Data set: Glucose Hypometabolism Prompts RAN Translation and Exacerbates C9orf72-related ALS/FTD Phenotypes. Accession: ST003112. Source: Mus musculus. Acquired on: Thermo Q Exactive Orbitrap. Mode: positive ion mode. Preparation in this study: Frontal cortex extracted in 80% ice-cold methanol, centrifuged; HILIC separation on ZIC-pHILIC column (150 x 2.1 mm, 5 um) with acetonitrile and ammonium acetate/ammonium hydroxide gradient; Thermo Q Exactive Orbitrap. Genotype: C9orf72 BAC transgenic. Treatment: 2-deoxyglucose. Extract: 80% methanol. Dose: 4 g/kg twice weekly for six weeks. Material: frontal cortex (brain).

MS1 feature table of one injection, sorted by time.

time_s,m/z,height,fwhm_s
1041,74.060,2.4e5,363
1041,144.927,5.9e4,95
1041,293.988,5.8e4,131
1041,161.117,4.8e4,231
1041,166.113,4.4e4,36
1042,136.061,5.5e5,14
1042,185.114,9.4e4,106
1042,162.034,6.9e4,93
1044,153.066,4.4e4,50
1046,88.076,2.4e5,370
1046,181.162,1.5e5,371
1046,113.107,6.4e4,305
1046,452.879,5.3e4,87
1046,113.090,4.5e4,174
1049,298.943,5.8e4,102
1049,258.021,4.2e4,90
1049,211.096,3.5e4,320
1050,322.076,8.5e4,11
1050,128.082,8.0e4,173
1050,346.981,3.6e4,135
1050,239.027,3.2e4,137
1052,216.011,4.1e4,73
1052,344.058,3.6e4,11
1052,339.970,3.4e4,95
1769,149.082,2.6e5,10
1789,124.087,8.4e4,7
